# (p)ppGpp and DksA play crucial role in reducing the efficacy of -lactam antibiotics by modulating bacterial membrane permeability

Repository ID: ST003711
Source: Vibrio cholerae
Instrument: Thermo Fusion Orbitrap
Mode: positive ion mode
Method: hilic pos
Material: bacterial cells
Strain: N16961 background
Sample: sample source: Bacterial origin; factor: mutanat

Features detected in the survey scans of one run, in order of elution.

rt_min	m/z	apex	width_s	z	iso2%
6.27	216.9065	6.2e3	7	-	-
6.27	158.0965	5.6e3	50	-	-
6.27	128.0819	4.8e3	43	-	-
6.30	320.9749	3.7e4	11	-	-
6.30	244.1292	2.9e4	9	-	-
6.30	203.1390	2.5e4	7	-	-
6.30	322.1246	2.3e4	7	-	-
6.30	559.0229	2.0e4	7	-	-
6.30	399.9710	1.7e4	7	-	-
6.30	646.0562	1.6e4	7	-	-
6.30	596.9790	1.6e4	9	-	-
6.30	273.0371	1.4e4	9	-	-
6.30	384.8656	1.0e4	9	-	-
6.30	521.0670	1.0e4	7	-	-
6.30	521.9592	9.2e3	20	-	-
6.30	383.9970	7.9e3	9	-	-
6.30	368.8918	7.6e3	18	-	-
6.30	232.9015	7.3e3	27	-	-
6.30	442.9654	6.7e3	21	-	-
6.30	247.0479	6.7e3	39	-	-
6.30	361.0657	6.6e3	11	-	-
6.30	255.2431	6.0e3	44	-	-
6.33	112.0506	6.6e4	11	-	-
6.33	470.3702	6.0e4	7	1	-
6.33	258.1101	5.5e4	7	-	-
6.33	283.0190	4.8e4	11	-	-
6.33	106.0500	2.9e4	9	-	-
6.33	223.0826	2.8e4	7	-	-
6.33	422.0362	2.8e4	14	-	-
6.33	472.8816	2.5e4	12	-	-
6.33	624.0950	2.1e4	5	-	-
6.33	116.0108	2.0e4	9	-	-
6.33	346.0412	1.9e4	11	-	-
6.33	248.0319	1.7e4	34	-	-
6.33	662.0512	1.6e4	5	-	-
6.33	456.9077	1.5e4	14	-	-
6.33	230.1136	1.4e4	9	-	-
6.33	338.9470	1.4e4	11	-	-
6.33	439.9772	1.3e4	12	-	-
6.33	227.1391	1.3e4	7	-	-
6.33	497.9480	9.8e3	7	-	-
6.33	365.0623	9.0e3	7	-	-
6.33	501.0383	8.5e3	7	-	-
6.33	403.2303	8.4e3	11	-	-
6.33	145.0496	7.7e3	7	-	-
6.33	608.8147	7.5e3	12	-	-
6.33	329.0045	6.9e3	34	-	-
6.33	208.1332	6.5e3	44	-	-
6.33	141.1136	6.4e3	41	-	-
6.33	700.0072	5.9e3	7	-	-
6.33	169.0972	5.6e3	11	-	-
6.33	680.4802	5.5e3	14	-	-
6.33	592.8406	5.1e3	12	-	-
6.33	86.0966	4.9e3	21	-	-
6.36	168.0768	6.1e4	9	-	-
6.36	428.0368	5.6e4	25	1	-
6.36	243.0265	5.1e4	12	-	-
6.36	175.1077	4.2e4	7	-	-
6.36	145.1336	4.2e4	7	-	-
6.36	651.1152	4.2e4	7	1	-
6.36	132.1020	3.3e4	9	-	-
6.36	386.0473	3.0e4	11	-	-
6.36	434.9257	2.9e4	9	-	-
6.36	268.0850	2.4e4	7	-	-
6.36	556.3216	2.2e4	7	2	-
6.36	152.0567	2.1e4	11	-	-
6.36	537.9542	2.0e4	11	-	-
6.36	514.0489	1.9e4	7	-	-
6.36	517.0122	1.7e4	9	-	-
6.36	521.9800	1.3e4	11	-	-
6.36	554.8846	9.9e3	11	-	-
6.36	207.0053	9.6e3	9	-	-
6.36	380.0602	8.0e3	14	-	-
6.36	260.1969	7.4e3	14	-	-
6.36	412.0420	6.6e3	25	-	-
6.36	474.8797	6.5e3	7	-	-
6.36	187.1264	6.1e3	25	-	-
6.39	198.0526	6.7e4	7	-	-
6.39	291.9750	4.4e4	7	-	-
6.39	225.0159	4.0e4	11	-	-
6.39	238.0452	3.2e4	7	-	-
6.39	110.0714	2.2e4	20	-	-
6.39	198.0850	1.8e4	7	-	-
6.39	113.0711	1.8e4	7	-	-
6.39	533.2567	1.6e4	7	-	-
6.39	127.0391	1.6e4	9	-	-
6.39	418.9518	1.5e4	11	-	-
6.39	570.8587	1.3e4	12	-	-
6.39	115.0867	1.2e4	11	-	-
6.39	70.0653	1.1e4	32	-	-
6.39	131.0816	1.0e4	66	-	-
6.39	375.2240	9.8e3	21	-	-
6.39	122.0714	9.0e3	7	-	-
6.39	635.1413	8.9e3	7	-	-
6.39	218.9843	7.9e3	23	-	-
6.39	200.0319	7.5e3	20	-	-
6.39	370.8499	6.9e3	12	-	-
6.39	171.1128	6.8e3	18	-	-
6.39	275.9347	6.4e3	18	-	-
6.39	172.1526	6.2e3	50	-	-
6.39	269.2112	6.1e3	44	-	-
6.39	673.8870	4.9e3	11	-	-
6.39	252.1442	4.8e3	11	-	-
6.42	395.0712	1.3e4	11	-	-
6.42	252.1887	1.2e4	289	-	-
6.42	626.7420	9.5e3	14	-	-
6.42	648.7236	9.1e3	16	-	-
6.42	642.7160	8.9e3	12	-	-
6.42	252.0148	8.0e3	7	-	-
6.42	236.0408	7.4e3	9	-	-
6.42	816.6040	7.2e3	12	-	-
6.42	410.8040	7.0e3	18	-	-
6.42	706.7914	6.9e3	14	-	-
6.42	568.1379	6.6e3	7	-	-
6.42	160.9202	5.9e3	25	-	-
6.42	260.0531	5.9e3	21	-	-
6.45	111.0554	5.0e4	39	-	-
6.45	528.7647	3.7e4	16	-	-
6.45	506.7828	2.9e4	12	-	-
6.45	408.8058	2.9e4	16	-	-
6.45	392.8318	2.4e4	14	-	-
6.45	272.8729	2.2e4	14	-	-
6.45	490.8087	2.1e4	14	-	-
6.45	329.0859	2.0e4	7	-	-
6.45	484.2016	2.0e4	7	-	-
6.45	256.8990	1.6e4	14	-	-
6.45	277.2653	1.6e4	110	-	-
6.45	417.1982	1.2e4	7	-	-
6.45	465.9927	1.1e4	30	-	-
6.45	266.1057	1.1e4	16	-	-
6.45	101.0598	9.9e3	229	-	-
6.45	762.6746	8.2e3	11	-	-
6.45	508.7811	8.1e3	12	-	-
6.45	237.9788	7.9e3	14	-	-
6.45	690.8176	7.5e3	12	-	-
6.45	427.3784	6.7e3	48	-	-
6.45	292.8182	6.0e3	16	-	-
6.48	544.7387	4.9e4	16	-	-
6.48	429.1384	4.8e4	7	-	-
6.48	176.8941	3.8e4	23	-	-
6.48	688.1740	2.3e4	9	-	-
6.48	664.6979	1.9e4	14	-	-
6.48	441.1111	1.7e4	5	-	-
6.48	546.7365	1.6e4	12	-	-
6.48	512.7908	1.5e4	14	-	-
6.48	680.6717	1.4e4	12	-	-
6.48	778.6489	1.2e4	12	-	-
6.48	702.6532	1.1e4	14	-	-
6.48	530.7625	9.8e3	12	-	-
6.48	565.0712	8.9e3	9	-	-
6.48	800.6306	6.6e3	9	-	-
6.48	116.0529	6.3e3	44	-	-
6.48	838.5858	6.2e3	7	-	-
6.48	666.6959	5.9e3	11	-	-
6.48	306.2429	5.9e3	16	-	-
6.48	272.8641	5.3e3	12	-	-
6.48	133.0860	4.6e3	34	-	-
6.51	430.7877	4.9e4	16	-	-
6.51	446.7616	4.8e4	16	-	-
6.51	427.0954	3.9e4	7	-	-
6.51	312.8269	2.8e4	21	-	-
6.51	566.7206	2.5e4	14	-	-
6.51	358.9801	2.3e4	55	-	-
6.51	582.6948	2.1e4	12	-	-
6.51	210.1700	2.0e4	213	-	-
6.51	414.8137	1.7e4	18	-	-
6.51	550.7467	1.4e4	12	-	-
6.51	448.7597	1.4e4	16	-	-
6.51	465.0514	1.3e4	7	-	-
6.51	432.7858	1.3e4	18	-	-
6.51	293.1748	8.3e3	151	-	-
6.51	718.6271	8.2e3	11	-	-
6.51	99.0806	7.6e3	48	-	-
6.51	584.6928	7.4e3	14	-	-
6.51	568.7184	7.3e3	11	-	-
6.51	686.6795	7.0e3	14	-	-
6.51	504.7203	6.2e3	16	-	-
6.51	640.6532	5.9e3	18	-	-
6.51	170.0965	5.6e3	37	-	-
6.51	370.8410	5.4e3	16	-	-
6.51	382.0758	5.3e3	7	-	-
6.51	408.7973	5.1e3	11	-	-
6.51	101.0962	5.0e3	41	-	-
6.54	158.9220	6.7e4	27	-	-
6.54	244.2020	5.6e4	9	-	-
6.54	130.0976	2.3e4	71	-	-
6.54	278.8809	2.2e4	23	-	-
6.54	264.0900	2.1e4	11	-	-
6.54	368.7875	2.0e4	30	-	-
6.54	358.1012	1.8e4	7	-	-
6.54	142.9481	1.4e4	28	-	-
6.54	416.9152	1.3e4	21	-	-
6.54	254.1265	1.2e4	7	-	-
6.54	542.6762	1.0e4	14	-	-
6.54	268.9461	7.7e3	39	-	-
6.54	604.6769	7.0e3	9	-	-
6.54	588.7027	5.8e3	9	-	-
6.54	263.2491	5.3e3	25	-	-
6.54	134.0635	4.9e3	32	-	-
6.54	142.0350	4.5e3	37	-	-
